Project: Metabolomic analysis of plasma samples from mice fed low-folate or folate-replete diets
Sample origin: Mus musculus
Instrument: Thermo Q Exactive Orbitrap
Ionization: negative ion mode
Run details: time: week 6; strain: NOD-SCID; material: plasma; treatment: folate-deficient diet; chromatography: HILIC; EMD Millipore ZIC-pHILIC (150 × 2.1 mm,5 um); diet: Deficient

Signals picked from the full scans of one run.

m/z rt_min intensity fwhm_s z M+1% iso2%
143.035 4.78 1.6e5 24 - - -
187.008 4.78 6.1e4 14 - - -
122.025 4.78 5.9e4 33 - - -
160.062 4.79 2.1e5 36 - - -
147.067 4.79 1.7e5 28 - - -
117.020 4.79 1.7e5 31 - - -
392.070 4.79 8.9e4 26 - - -
110.036 4.79 7.4e4 18 - - -
334.028 4.79 5.7e4 12 - - -
139.007 4.81 4.0e5 49 - - -
117.056 4.81 1.4e5 33 - - -
361.139 4.81 7.7e4 11 1 23 -
114.020 4.83 1.5e5 19 - - -
174.057 4.83 1.0e5 17 - - -
418.148 4.85 5.8e4 13 - - -
336.131 4.87 8.9e4 33 - - -
220.977 4.87 4.7e4 14 - - -
222.992 4.87 4.7e4 21 - - -
164.003 4.87 4.3e4 15 - - -
258.008 4.87 4.0e4 17 - - -
208.977 4.89 5.4e4 11 - - -
347.124 4.89 3.8e4 9 - - -
218.997 4.93 4.0e4 14 - - -
340.035 4.93 3.8e4 38 - - -
425.014 4.95 1.1e5 19 1 23 -
339.039 4.95 8.0e4 33 - - -
306.059 4.95 6.9e4 19 - - -
352.137 4.97 7.3e4 19 - - -
188.987 4.97 5.5e4 16 - - -
164.016 4.97 5.4e4 21 - - -
353.116 4.97 4.1e4 19 - - -
364.035 4.97 3.9e4 18 - - -
327.025 4.99 2.6e5 11 1 15 41
418.169 4.99 1.9e5 15 - - -
204.065 4.99 1.2e5 24 - - -
165.069 4.99 7.3e4 14 - - -
265.045 4.99 7.3e4 18 - - -
445.983 4.99 4.6e4 16 - - -
84.951 5.01 2.0e5 11 - - -
375.161 5.01 9.7e4 32 - - -
210.992 5.01 4.6e4 11 - - -
351.134 5.03 2.9e5 21 - - -
156.076 5.03 2.4e5 19 - - -
348.065 5.03 2.1e5 34 1 12 -
214.092 5.03 4.8e4 21 - - -
417.962 5.03 4.6e4 21 - - -
425.121 5.05 4.5e5 13 1 18 -
361.161 5.05 2.1e5 21 1 12 -
410.089 5.05 1.4e5 14 - - -
279.040 5.05 1.0e5 16 - - -
368.113 5.05 7.2e4 16 - - -
176.104 5.05 4.1e4 18 - - -
371.188 5.05 3.9e4 18 - - -
130.051 5.07 1.8e5 38 - - -
416.015 5.07 4.2e4 35 - - -
169.062 5.07 4.2e4 24 - - -
79.957 5.09 9.8e4 42 - - -
433.106 5.09 9.1e4 13 - - -
119.050 5.09 8.6e4 19 - - -
174.041 5.09 7.4e4 17 - - -
134.038 5.09 6.8e4 15 - - -
84.009 5.09 6.0e4 24 - - -
585.090 5.09 4.5e4 19 - - -
163.041 5.11 3.9e5 18 - - -
410.158 5.11 1.5e5 15 1 20 -
88.041 5.11 5.9e4 47 - - -
267.060 5.11 5.6e4 19 - - -
420.185 5.11 5.4e4 16 - - -
356.018 5.11 4.9e4 21 - - -
427.030 5.11 4.5e4 15 - - -
190.073 5.13 1.1e5 21 - - -
203.033 5.13 9.6e4 19 - - -
392.139 5.13 7.9e4 15 - - -
144.067 5.13 5.6e4 27 - - -
427.137 5.15 9.0e4 14 - - -
175.025 5.17 1.6e5 18 - - -
264.001 5.17 8.2e4 13 - - -
216.088 5.17 4.3e4 30 - - -
355.017 5.19 3.5e5 20 - - -
363.003 5.19 1.4e5 20 - - -
381.013 5.19 6.6e4 20 - - -
414.097 5.19 6.5e4 32 - - -
432.994 5.19 4.8e4 20 - - -
440.980 5.19 4.7e4 19 - - -
362.006 5.19 3.8e4 18 - - -
458.991 5.21 4.2e4 19 - - -
326.125 5.23 1.2e5 31 1 25 -
167.035 5.27 1.4e5 17 - - -
172.062 5.27 4.3e4 43 - - -
117.037 5.29 6.1e4 14 - - -
135.067 5.29 4.9e4 19 - - -
123.045 5.31 1.8e5 17 - - -
91.040 5.33 1.9e5 15 - - -
133.051 5.33 9.1e4 46 - - -
142.051 5.35 1.9e5 24 - - -
269.067 5.35 1.5e5 20 - - -
140.979 5.35 4.1e4 28 - - -
220.977 5.37 3.1e5 14 1 7 -
226.084 5.37 1.3e5 18 - - -
320.896 5.37 6.1e4 26 - - -
222.992 5.39 7.8e4 17 - - -
467.142 5.39 5.1e4 23 - - -
253.120 5.41 1.6e5 20 - - -
150.023 5.43 4.2e4 19 - - -
263.024 5.45 4.0e5 18 - - -
571.302 5.45 6.9e4 32 - - -
312.012 5.45 3.8e4 23 - - -
137.105 5.47 3.5e5 5 - - -
292.892 5.49 5.6e4 26 - - -
110.025 5.51 5.8e4 60 - - -
134.973 5.51 4.8e4 37 - - -
180.034 5.53 1.8e5 60 - - -
411.091 5.53 6.9e4 34 - - -
474.844 5.53 3.9e4 17 - - -
826.074 5.55 1.4e5 59 - - -
130.094 5.55 8.3e4 6 - - -
130.051 5.55 6.6e4 8 - - -
411.110 5.55 5.1e4 24 - - -
229.072 5.55 3.9e4 19 - - -
461.161 5.55 3.9e4 62 - - -
130.082 5.56 1.3e5 19 - - -
284.126 5.56 1.2e5 44 - - -
173.958 5.56 1.1e5 36 - - -
205.072 5.56 9.5e4 25 - - -
396.866 5.56 6.1e4 57 - - -
325.185 5.56 6.1e4 14 - - -
317.149 5.56 5.9e4 18 - - -
279.164 5.56 4.1e4 17 - - -
317.052 5.58 2.8e5 18 1 16 -
207.078 5.58 1.6e5 16 - - -
381.044 5.58 1.3e5 14 - - -
244.120 5.58 8.9e4 32 - - -
419.012 5.58 8.5e4 31 - - -
172.098 5.58 8.2e4 29 - - -
343.065 5.58 6.2e4 26 - - -
261.150 5.58 5.9e4 43 - - -
233.925 5.58 4.7e4 26 - - -
311.170 5.58 4.5e4 30 - - -
74.025 5.58 4.5e4 18 - - -
224.093 5.58 4.1e4 20 - - -
301.153 5.58 4.0e4 8 - - -
243.088 5.58 3.9e4 44 - - -
221.801 5.60 2.6e5 43 - - -
103.015 5.60 2.5e5 11 - - -
125.900 5.60 2.1e5 32 - - -
144.046 5.60 1.5e5 20 - - -
265.148 5.60 1.4e5 30 - - -
465.305 5.60 1.2e5 53 - - -
381.204 5.60 1.0e5 21 - - -
257.925 5.60 9.6e4 69 - - -
152.036 5.60 6.8e4 112 - - -
227.023 5.60 6.7e4 16 - - -
282.110 5.60 5.4e4 26 - - -
269.104 5.60 5.2e4 19 - - -
227.794 5.60 5.1e4 11 - - -
172.993 5.60 4.7e4 8 - - -
296.115 5.60 4.6e4 6 - - -
194.119 5.60 4.1e4 13 - - -
223.799 5.62 3.4e5 43 - - -
292.141 5.62 3.1e5 22 - - -
232.925 5.62 2.8e5 45 - - -
198.955 5.62 2.2e5 246 - - -
130.083 5.62 2.0e5 12 - - -
294.180 5.62 1.3e5 83 - - -
341.176 5.62 1.2e5 20 - - -
116.036 5.62 8.2e4 20 - - -
173.046 5.62 7.9e4 91 - - -
122.968 5.62 6.2e4 66 - - -
466.308 5.62 6.2e4 15 - - -
194.940 5.62 5.0e4 35 - - -
239.093 5.62 4.9e4 66 - - -
338.896 5.62 4.9e4 7 - - -
167.054 5.62 4.1e4 83 - - -
89.047 5.64 4.0e5 6 - - -
190.051 5.64 2.1e5 16 - - -
225.796 5.64 1.9e5 43 - - -
347.957 5.64 1.7e5 15 - - -
89.002 5.64 1.7e5 7 - - -
231.049 5.64 1.2e5 8 - - -
130.126 5.64 1.1e5 15 - - -
237.006 5.64 9.9e4 9 - - -
189.058 5.64 9.6e4 19 - - -
426.931 5.64 9.6e4 15 - - -
231.069 5.64 7.1e4 14 - - -
197.958 5.64 6.8e4 24 - - -
155.947 5.64 6.2e4 42 - - -
377.143 5.64 6.2e4 22 - - -
260.130 5.64 5.9e4 11 - - -
96.009 5.64 4.6e4 151 - - -
324.094 5.64 4.5e4 5 - - -
89.021 5.66 3.8e5 10 - - -
206.047 5.66 1.6e5 69 - - -
330.943 5.66 1.2e5 16 - - -
238.128 5.66 1.2e5 26 - - -
170.080 5.66 1.2e5 15 - - -
301.057 5.66 1.1e5 20 - - -
349.954 5.66 1.1e5 13 - - -
290.182 5.66 9.1e4 16 - - -
136.992 5.66 7.6e4 70 - - -
390.158 5.66 7.4e4 13 - - -
